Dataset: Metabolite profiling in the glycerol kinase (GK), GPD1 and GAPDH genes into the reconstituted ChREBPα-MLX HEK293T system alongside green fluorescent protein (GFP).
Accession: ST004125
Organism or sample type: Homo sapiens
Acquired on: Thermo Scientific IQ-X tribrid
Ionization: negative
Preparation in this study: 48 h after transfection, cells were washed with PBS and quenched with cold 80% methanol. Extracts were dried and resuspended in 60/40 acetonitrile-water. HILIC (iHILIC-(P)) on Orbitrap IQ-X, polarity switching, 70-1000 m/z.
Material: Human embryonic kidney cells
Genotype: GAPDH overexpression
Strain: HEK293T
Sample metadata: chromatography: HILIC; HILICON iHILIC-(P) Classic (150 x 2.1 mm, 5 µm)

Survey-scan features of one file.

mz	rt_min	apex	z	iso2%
96.977	14.15	4.3e4	-	-
96.985	14.15	1.3e4	-	-
132.868	14.18	1.4e4	-	-
170.838	14.21	1.3e4	-	-
140.996	14.31	2.7e4	-	-
98.967	14.34	8.9e4	-	-
172.970	14.34	2.0e4	-	-
112.999	14.34	1.5e4	-	-
250.947	14.37	1.4e4	-	-
236.861	14.40	3.4e4	-	-
101.061	14.40	2.1e4	-	-
306.171	14.40	1.3e4	-	-
126.031	14.42	5.2e4	-	-
166.054	14.42	4.5e4	-	-
178.843	14.42	2.7e4	-	-
94.984	14.42	2.0e4	-	-
102.019	14.45	6.6e4	-	-
154.915	14.45	1.5e4	-	-
96.977	14.48	4.5e4	-	-
127.015	14.48	3.8e4	-	-
276.853	14.48	1.7e4	-	-
176.843	14.50	4.2e4	-	-
74.994	14.50	1.8e4	-	-
95.980	14.59	7.8e4	-	-
94.983	14.59	3.5e4	-	-
91.040	14.59	2.2e4	-	-
123.056	14.59	1.3e4	-	-
121.041	14.61	7.3e4	-	-
224.165	14.61	4.4e4	1	-
120.972	14.61	2.7e4	-	-
198.905	14.61	2.2e4	-	-
123.045	14.61	2.1e4	-	-
178.840	14.61	1.7e4	-	-
112.985	14.64	1.7e5	-	-
118.051	14.64	1.5e5	-	-
134.047	14.64	1.2e5	-	-
160.949	14.64	9.6e4	-	-
220.887	14.64	4.8e4	-	-
93.034	14.64	2.9e4	-	-
180.840	14.64	2.6e4	-	-
91.022	14.64	2.3e4	-	-
95.986	14.64	2.2e4	-	-
112.054	14.64	1.5e4	-	-
89.029	14.64	1.4e4	-	-
126.031	14.67	5.1e4	-	-
342.825	14.67	1.5e4	-	-
72.970	14.69	6.1e4	-	-
89.028	14.69	2.8e4	-	-
260.879	14.69	2.8e4	-	-
326.851	14.69	2.4e4	-	-
157.123	14.69	1.5e4	-	-
101.024	14.72	9.0e4	-	-
89.027	14.72	5.7e4	-	-
102.056	14.72	4.6e4	-	-
124.040	14.72	3.0e4	1	-
366.844	14.72	1.7e4	-	-
432.815	14.72	1.6e4	-	-
99.009	14.72	1.5e4	-	-
134.985	14.75	2.1e4	-	-
74.962	14.77	2.1e4	-	-
200.957	14.77	1.9e4	-	-
118.952	14.77	1.3e4	-	-
122.962	14.80	1.7e4	-	-
266.929	14.80	1.6e4	-	-
150.962	14.88	1.6e4	-	-
122.963	14.88	1.6e4	-	-
216.970	14.88	1.3e4	-	-
164.978	14.91	1.5e5	-	-
147.963	14.91	1.0e5	-	-
180.926	14.91	3.5e4	-	-
100.987	14.91	3.4e4	-	-
129.017	14.91	3.1e4	-	-
122.962	14.91	2.2e4	-	-
171.960	14.93	1.9e5	-	-
96.988	14.93	1.5e5	-	-
930.689	14.93	1.3e5	1	-
522.863	14.93	7.4e4	-	-
211.953	14.93	6.1e4	-	-
202.952	14.93	5.2e4	-	-
244.963	14.93	4.4e4	-	-
228.918	14.93	4.4e4	-	-
190.955	14.93	4.1e4	-	-
138.999	14.93	3.7e4	-	-
228.942	14.93	2.8e4	-	-
286.890	14.93	2.8e4	-	-
673.794	14.93	2.7e4	-	-
246.898	14.93	2.7e4	-	-
199.955	14.93	2.6e4	-	-
334.877	14.93	2.5e4	-	-
950.685	14.93	2.5e4	-	-
213.971	14.93	2.3e4	-	-
355.901	14.93	2.2e4	-	-
229.966	14.93	2.2e4	-	-
294.919	14.93	2.1e4	-	-
698.271	14.93	2.1e4	-	-
106.986	14.93	2.0e4	-	-
683.774	14.93	1.9e4	-	-
648.117	14.93	1.9e4	-	-
315.898	14.93	1.8e4	-	-
468.855	14.93	1.7e4	-	-
302.920	14.93	1.7e4	-	-
134.973	14.93	1.6e4	-	-
124.001	14.93	1.6e4	-	-
252.943	14.93	1.6e4	-	-
692.781	14.93	1.6e4	-	-
392.855	14.93	1.5e4	-	-
228.914	14.93	1.5e4	-	-
840.755	14.93	1.4e4	-	-
268.907	14.93	1.4e4	-	-
318.915	14.93	1.4e4	-	-
611.812	14.93	1.3e4	-	-
84.991	14.93	1.2e4	-	-
227.948	14.96	2.0e5	1	-
771.743	14.96	1.9e5	1	-
314.900	14.96	1.8e5	-	-
399.884	14.96	1.8e5	-	-
652.789	14.96	1.6e5	1	35
416.899	14.96	1.6e5	1	-
791.739	14.96	1.6e5	1	-
348.387	14.96	1.3e5	2	-
368.384	14.96	1.3e5	2	-
401.369	14.96	1.3e5	-	-
758.753	14.96	1.2e5	1	14
237.932	14.96	1.2e5	-	-
482.871	14.96	1.1e5	1	-
343.896	14.96	1.1e5	-	-
465.855	14.96	1.0e5	1	-
844.721	14.96	1.0e5	1	-
453.850	14.96	1.0e5	-	-
480.853	14.96	8.4e4	-	-
683.439	14.96	7.9e4	-	-
877.707	14.96	7.3e4	1	-
789.404	14.96	6.8e4	-	-
802.737	14.96	6.7e4	-	-
754.082	14.96	6.6e4	-	-
897.703	14.96	6.4e4	-	-
864.717	14.96	6.1e4	1	-
732.091	14.96	6.1e4	-	-
908.704	14.96	5.5e4	-	-
505.848	14.96	5.3e4	-	-
767.413	14.96	5.2e4	-	-
739.259	14.96	5.1e4	2	-
666.280	14.96	5.0e4	2	-
256.927	14.96	5.0e4	-	-
588.835	14.96	5.0e4	-	-
719.262	14.96	4.9e4	2	-
182.988	14.96	4.9e4	-	-
686.276	14.96	4.8e4	2	-
408.883	14.96	4.7e4	-	-
489.853	14.96	4.3e4	-	-
269.958	14.96	4.3e4	-	-
838.056	14.96	4.2e4	-	-
560.316	14.96	4.2e4	2	-
633.294	14.96	3.9e4	2	-
860.046	14.96	3.9e4	-	-
449.861	14.96	3.8e4	-	-
706.779	14.96	3.7e4	-	-
772.245	14.96	3.6e4	2	-
620.812	14.96	3.5e4	-	-
580.312	14.96	3.3e4	2	-
873.377	14.96	3.2e4	-	-
335.398	14.96	3.2e4	-	-
696.770	14.96	3.1e4	-	-
162.952	14.96	3.0e4	-	-
567.830	14.96	2.9e4	-	-
571.820	14.96	2.9e4	-	-
296.919	14.96	2.8e4	-	-
895.367	14.96	2.8e4	-	-
362.891	14.96	2.7e4	-	-
825.227	14.96	2.7e4	-	-
80.012	14.96	2.5e4	-	-
645.289	14.96	2.5e4	-	-
122.972	14.96	2.5e4	-	-
145.983	14.96	2.4e4	-	-
628.828	14.96	2.2e4	-	-
726.777	14.96	2.2e4	-	-
718.267	14.96	2.1e4	-	-
388.887	14.96	2.1e4	-	-
754.416	14.96	1.9e4	-	-
771.249	14.96	1.9e4	-	-
196.955	14.96	1.9e4	-	-
375.922	14.96	1.9e4	-	-
873.712	14.96	1.9e4	-	-
555.824	14.96	1.9e4	-	-
751.254	14.96	1.8e4	-	-
383.889	14.96	1.8e4	-	-
305.920	14.96	1.8e4	-	-
83.724	14.96	1.8e4	-	-
812.743	14.96	1.7e4	-	-
845.223	14.96	1.7e4	2	-
789.738	14.96	1.7e4	-	-
100.217	14.96	1.6e4	-	-
719.095	14.96	1.6e4	-	-
825.060	14.96	1.5e4	-	-
286.973	14.96	1.5e4	-	-
732.426	14.96	1.4e4	-	-
83.725	14.96	1.4e4	-	-
387.878	14.96	1.3e4	-	-
402.884	14.96	1.3e4	-	-
246.981	14.96	1.3e4	-	-
